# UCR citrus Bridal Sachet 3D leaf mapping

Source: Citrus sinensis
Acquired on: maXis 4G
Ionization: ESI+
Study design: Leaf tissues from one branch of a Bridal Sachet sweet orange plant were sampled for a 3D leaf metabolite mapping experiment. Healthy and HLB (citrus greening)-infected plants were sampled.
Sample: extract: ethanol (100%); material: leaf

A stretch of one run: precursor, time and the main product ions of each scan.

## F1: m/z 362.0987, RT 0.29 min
85.025   40.6,
97.026   24.3,
127.037   59.1,
140.024   13.8,
145.047   69.5,
163.057   100.0,
181.061   11.7,
185.041   13.5,
191.034   20.0,
200.045   15.4,
203.053   40.0,
281.073   36.6,
307.109   16.0,
321.063   12.6

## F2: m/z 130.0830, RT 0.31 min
84.039   14.6,
84.075   14.3,
85.063   9.0,
102.966   5.0,
113.958   5.3,
130.083   100.0

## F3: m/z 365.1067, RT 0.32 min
129.050   4.6,
130.086   6.2,
142.058   5.4,
185.031   5.7,
191.024   3.9,
203.047   12.6,
204.051   5.9,
227.013   5.7,
238.038   6.2,
260.927   5.7,
294.927   4.6,
322.140   4.1,
351.823   5.9,
365.110   100.0

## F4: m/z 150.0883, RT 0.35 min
102.964   5.8,
118.064   3.9,
120.041   3.0,
121.067   3.9,
133.912   3.0,
135.061   6.6,
150.088   100.0

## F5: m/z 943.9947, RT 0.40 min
90.965   9.8,
239.004   11.8,
322.978   10.3,
495.811   11.3,
554.714   13.2,
562.897   11.8,
679.827   10.8,
710.779   14.2,
721.905   11.3,
732.667   13.7,
777.856   10.8,
820.342   12.3,
930.524   12.3,
943.990   100.0

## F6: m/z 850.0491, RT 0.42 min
147.981   12.5,
173.997   12.1,
195.060   20.3,
211.926   13.4,
233.978   10.3,
259.998   10.3,
299.933   15.5,
458.797   15.1,
675.991   15.1,
676.973   13.4,
806.770   10.8,
808.002   100.0,
809.026   16.4,
810.029   14.2

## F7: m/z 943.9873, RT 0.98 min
80.943   7.6,
311.974   6.5,
460.875   7.2,
524.799   6.5,
620.933   7.9,
720.719   6.8,
752.632   6.5,
760.269   7.6,
762.736   6.5,
780.770   7.9,
788.995   10.4,
790.225   7.6,
878.143   7.9,
943.987   100.0

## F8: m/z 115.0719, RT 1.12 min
97.061   24.5,
103.505   27.9,
115.072   100.0

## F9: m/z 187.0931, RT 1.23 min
113.960   7.9,
119.969   4.1,
131.971   5.5,
146.967   15.5,
163.939   6.2,
163.961   4.5,
164.976   10.3,
176.981   7.2,
181.945   21.7,
187.092   100.0

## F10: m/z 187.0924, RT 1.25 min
84.956   8.9,
128.946   3.3,
135.942   15.0,
145.929   8.4,
146.958   4.5,
163.940   14.2,
164.984   5.0,
170.039   4.7,
181.947   13.9,
181.967   6.7,
187.094   100.0

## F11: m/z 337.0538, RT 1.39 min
164.061   11.6,
169.014   7.5,
233.013   8.3,
242.015   7.9,
266.057   11.2,
337.056   100.0

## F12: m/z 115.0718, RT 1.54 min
90.945   20.0,
97.060   44.8,
98.052   5.1,
98.068   7.0,
100.938   5.8,
108.954   19.5,
115.073   100.0

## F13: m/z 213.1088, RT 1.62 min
84.949   7.7,
97.060   8.5,
98.975   12.1,
102.967   12.1,
135.031   9.7,
143.995   10.5,
165.971   5.3,
177.051   4.5,
193.075   9.7,
195.010   5.7,
195.130   8.5,
213.110   100.0

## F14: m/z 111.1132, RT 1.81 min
86.999   24.9,
88.000   27.1,
90.014   20.1,
96.006   26.6,
106.012   14.0,
111.113   100.0

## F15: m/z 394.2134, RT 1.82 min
171.012   8.9,
248.124   10.4,
317.057   12.0,
349.067   12.0,
365.102   9.4,
381.090   9.9,
394.212   100.0

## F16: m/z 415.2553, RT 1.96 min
89.052   24.8,
99.037   8.3,
115.051   10.6,
133.082   48.8,
151.105   7.9,
175.098   10.6,
177.113   16.9,
177.216   9.4,
188.036   7.9,
328.204   11.4,
345.051   8.3,
371.230   16.1,
377.935   9.4,
415.258   100.0

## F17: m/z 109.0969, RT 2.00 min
86.998   13.1,
90.895   5.1,
96.005   45.3,
109.098   100.0

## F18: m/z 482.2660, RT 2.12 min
148.080   76.6,
149.006   89.9,
227.041   73.3,
241.974   86.6,
283.827   56.7,
296.915   80.0,
312.095   63.3,
315.041   63.3,
324.854   40.0,
329.913   70.0,
448.138   63.3,
465.227   73.3,
479.325   83.3,
480.212   100.0

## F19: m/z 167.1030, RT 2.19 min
84.957   10.5,
124.083   4.0,
125.985   2.1,
139.106   3.8,
143.972   4.0,
147.111   3.0,
162.006   3.8,
167.101   100.0

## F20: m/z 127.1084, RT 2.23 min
100.072   5.8,
102.972   8.2,
109.098   100.0,
110.099   13.6,
127.110   11.0

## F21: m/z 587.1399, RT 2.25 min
277.100   5.3,
313.062   6.7,
365.056   5.2,
387.037   5.3,
444.049   6.8,
455.089   15.7,
468.106   5.3,
480.339   4.8,
482.995   8.9,
519.990   5.0,
538.094   4.8,
566.063   5.7,
567.292   7.3,
587.142   100.0

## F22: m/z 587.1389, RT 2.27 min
129.102   7.2,
264.919   7.2,
337.113   8.1,
365.071   12.3,
367.151   7.2,
413.849   8.4,
430.963   7.2,
437.088   11.1,
455.100   16.8,
467.091   8.7,
485.056   12.0,
509.009   7.5,
541.243   7.5,
587.138   100.0

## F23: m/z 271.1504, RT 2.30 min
102.964   5.1,
184.013   11.1,
185.114   7.0,
229.072   6.4,
247.085   8.6,
271.150   100.0

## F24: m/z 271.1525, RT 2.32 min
134.021   4.2,
161.060   4.8,
167.106   3.7,
169.031   3.8,
229.070   5.4,
230.919   2.2,
237.957   3.8,
247.095   6.9,
249.060   2.9,
252.094   4.8,
271.151   100.0

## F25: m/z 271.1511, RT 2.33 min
133.988   3.9,
188.919   3.9,
196.972   4.8,
215.023   3.1,
221.930   5.3,
229.078   6.3,
239.017   4.6,
239.047   2.9,
257.940   4.4,
263.016   5.0,
271.151   100.0

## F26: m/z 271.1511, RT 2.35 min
167.014   8.4,
198.963   6.0,
201.078   6.0,
212.981   7.9,
225.095   8.2,
231.018   8.7,
236.904   6.2,
243.008   5.2,
248.891   5.4,
252.036   6.0,
253.026   7.3,
254.124   6.2,
261.056   6.2,
271.153   100.0

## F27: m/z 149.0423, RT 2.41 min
75.020   51.1,
149.042   100.0

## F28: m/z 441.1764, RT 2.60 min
243.047   5.6,
262.978   6.8,
269.046   8.9,
277.123   7.1,
305.006   6.5,
337.164   6.5,
344.984   5.6,
357.087   7.4,
390.959   9.8,
397.179   24.3,
424.158   8.9,
424.228   7.1,
439.167   12.7,
441.178   100.0

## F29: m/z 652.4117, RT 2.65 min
133.083   18.8,
177.108   15.7,
265.167   9.0,
309.189   6.0,
347.081   13.7,
379.063   8.8,
404.047   6.2,
444.010   6.4,
490.881   6.9,
552.883   5.9,
587.643   7.5,
635.381   29.2,
636.379   8.8,
652.417   100.0

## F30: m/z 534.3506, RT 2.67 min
89.053   9.8,
103.072   15.3,
105.069   6.3,
147.098   8.8,
177.111   12.4,
221.130   7.5,
265.155   6.5,
300.910   7.1,
321.944   9.0,
473.296   17.1,
517.324   40.5,
518.328   13.0,
519.322   8.6,
534.355   100.0

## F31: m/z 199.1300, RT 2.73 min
109.090   9.7,
111.041   11.5,
128.947   6.0,
130.954   5.5,
135.937   12.0,
153.047   18.4,
169.950   12.0,
178.999   6.9,
187.899   9.7,
199.129   100.0

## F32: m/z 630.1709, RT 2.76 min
129.050   12.6,
147.062   10.1,
153.017   22.9,
177.053   12.0,
303.088   100.0,
304.091   14.6,
359.044   6.6,
377.052   8.7,
431.136   11.8,
449.146   29.9,
465.140   22.2,
476.116   43.2,
611.195   7.3,
630.170   29.9

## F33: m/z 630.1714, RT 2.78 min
85.025   12.2,
129.051   13.5,
147.064   7.8,
153.014   21.5,
303.086   100.0,
304.090   21.3,
331.101   8.4,
377.049   9.9,
449.145   17.2,
465.140   22.3,
466.142   10.0,
476.115   35.1,
611.200   7.8,
630.172   10.9

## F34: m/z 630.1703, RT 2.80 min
85.023   29.2,
129.050   23.8,
153.012   18.7,
177.053   12.0,
303.085   100.0,
304.097   19.0,
345.097   13.9,
413.123   14.2,
449.145   29.2,
465.132   24.7,
466.139   13.3,
466.195   17.2,
476.111   17.5,
503.023   11.7

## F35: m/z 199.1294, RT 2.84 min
84.956   7.2,
90.938   5.8,
117.951   8.6,
123.078   5.2,
135.078   6.9,
158.009   9.3,
168.990   11.0,
174.977   10.7,
175.987   8.9,
197.013   8.9,
199.130   100.0

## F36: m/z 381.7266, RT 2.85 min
89.054   45.5,
124.081   12.7,
133.084   38.0,
166.091   100.0,
178.119   19.7,
202.070   12.7,
210.111   15.0,
254.148   22.5,
257.988   13.6,
274.187   15.0,
276.149   13.6,
351.696   14.6,
358.051   15.0,
373.721   13.1

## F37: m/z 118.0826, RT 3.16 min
90.944   9.8,
118.082   100.0

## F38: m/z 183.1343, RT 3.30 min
97.965   7.5,
126.963   10.0,
131.959   7.8,
141.028   5.3,
141.956   32.0,
142.979   12.1,
158.990   10.0,
159.964   20.6,
167.037   7.8,
177.972   8.5,
183.132   100.0

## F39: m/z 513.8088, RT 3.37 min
89.055   100.0,
124.078   28.6,
133.085   57.1,
144.079   26.9,
175.024   25.2,
177.111   53.8,
188.099   43.7,
208.904   26.0,
210.118   42.8,
503.855   26.0,
505.283   37.8,
505.795   42.0,
506.292   26.9,
506.329   35.3

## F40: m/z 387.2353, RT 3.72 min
95.084   4.6,
132.987   4.4,
175.130   7.6,
234.898   7.4,
234.962   4.8,
283.095   5.1,
294.048   5.3,
314.069   9.0,
315.908   6.9,
331.100   5.7,
341.986   4.4,
360.831   6.4,
365.129   9.2,
387.239   100.0

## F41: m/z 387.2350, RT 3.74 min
159.111   9.9,
172.970   6.1,
189.004   9.5,
193.078   7.6,
250.937   9.1,
294.888   7.6,
346.924   8.0,
360.960   4.5,
371.236   6.4,
387.238   100.0

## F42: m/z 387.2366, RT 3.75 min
189.014   9.7,
252.960   15.2,
268.022   9.7,
275.179   8.4,
275.954   11.0,
318.992   6.8,
322.879   13.5,
324.196   9.3,
331.093   12.7,
339.924   4.6,
352.164   9.7,
371.236   8.4,
385.298   17.7,
387.235   100.0

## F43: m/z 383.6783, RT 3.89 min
215.084   6.9,
239.100   6.6,
259.106   7.8,
265.140   9.1,
278.971   6.9,
314.061   9.4,
324.910   8.1,
331.161   6.9,
359.673   8.8,
368.663   6.9,
369.680   10.7,
374.669   7.8,
375.663   7.5,
383.678   100.0

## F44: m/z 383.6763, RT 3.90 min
136.004   7.1,
174.042   8.2,
176.135   6.8,
190.000   7.1,
250.152   7.1,
302.932   8.2,
313.142   11.4,
316.893   6.5,
337.045   7.4,
347.037   5.7,
347.992   6.0,
364.417   7.9,
369.685   15.5,
383.678   100.0

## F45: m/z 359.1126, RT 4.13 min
162.931   7.5,
173.023   9.8,
211.076   8.2,
232.935   8.2,
240.038   8.5,
246.922   7.9,
255.807   11.5,
283.953   8.2,
301.069   11.1,
305.039   7.5,
326.080   36.7,
329.064   21.0,
344.067   7.5,
359.115   100.0

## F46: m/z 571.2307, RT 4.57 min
117.066   14.9,
127.034   31.2,
159.029   16.0,
159.111   14.5,
323.177   22.3,
323.208   10.6,
361.004   9.6,
478.962   10.6,
526.504   61.3,
547.353   9.6,
547.984   9.2,
566.294   13.1,
569.303   20.6,
571.224   100.0

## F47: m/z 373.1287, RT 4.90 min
153.021   8.6,
191.073   7.4,
312.098   7.7,
327.046   7.4,
327.089   13.1,
329.096   9.5,
330.104   8.8,
340.094   7.2,
341.095   7.4,
343.084   20.3,
344.095   16.7,
357.093   24.2,
358.110   11.7,
373.131   100.0

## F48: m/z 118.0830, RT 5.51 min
100.023   4.5,
112.024   6.8,
118.083   100.0

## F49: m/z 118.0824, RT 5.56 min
97.990   11.4,
115.499   10.6,
118.083   100.0

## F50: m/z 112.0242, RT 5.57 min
75.009   14.7,
84.011   42.7,
90.011   11.1,
93.016   25.8,
97.006   21.3,
99.018   25.3,
112.024   100.0

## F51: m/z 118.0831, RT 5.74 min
90.943   9.6,
118.083   100.0

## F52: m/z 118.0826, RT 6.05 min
107.520   10.0,
118.082   100.0

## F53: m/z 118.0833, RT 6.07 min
117.063   4.6,
118.051   18.8,
118.083   100.0

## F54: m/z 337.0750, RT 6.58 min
149.005   6.6,
158.931   7.6,
170.917   8.2,
170.995   6.0,
190.042   6.3,
201.030   3.5,
224.064   6.0,
250.976   6.3,
263.006   16.5,
267.031   3.8,
285.936   5.1,
337.075   100.0

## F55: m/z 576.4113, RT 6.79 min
133.079   12.2,
243.178   8.4,
275.207   9.5,
277.221   9.9,
303.234   9.2,
322.237   9.5,
346.959   9.2,
448.261   8.4,
461.798   12.2,
515.439   8.8,
532.458   9.2,
559.378   18.3,
560.387   14.9,
576.416   100.0

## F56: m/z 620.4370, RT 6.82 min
80.940   17.4,
121.064   12.6,
157.086   15.9,
221.136   11.1,
233.192   11.6,
321.218   11.6,
356.878   17.4,
418.920   11.6,
430.902   13.0,
443.073   14.0,
508.902   13.5,
511.017   15.9,
603.412   31.9,
620.443   100.0

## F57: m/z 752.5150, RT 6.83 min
121.060   8.3,
133.086   20.1,
171.069   9.9,
229.005   6.6,
233.191   9.9,
541.405   10.9,
623.371   8.9,
638.311   9.2,
642.853   6.9,
692.887   6.9,
709.925   8.3,
735.480   23.1,
748.511   7.6,
752.522   100.0

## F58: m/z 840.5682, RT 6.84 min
89.054   30.9,
133.083   13.5,
171.056   11.5,
178.110   12.2,
309.202   9.4,
380.893   11.5,
427.298   10.4,
441.214   10.8,
705.958   10.1,
797.497   11.5,
823.543   14.6,
824.556   11.8,
825.534   14.9,
840.566   100.0

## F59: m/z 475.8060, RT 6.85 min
89.055   100.0,
133.082   65.2,
147.080   36.4,
166.092   25.9,
177.107   27.1,
221.132   35.6,
243.152   22.3,
261.136   25.9,
283.174   23.1,
305.158   24.3,
326.209   25.5,
326.708   33.6,
437.238   32.8,
467.294   23.5

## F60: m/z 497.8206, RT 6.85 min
89.056   100.0,
133.081   51.7,
144.072   53.4,
166.092   59.3,
177.107   61.0,
177.126   53.4,
188.103   50.8,
199.126   61.9,
221.140   77.1,
232.129   51.7,
304.702   48.3,
305.163   43.2,
315.216   49.1,
348.215   48.3
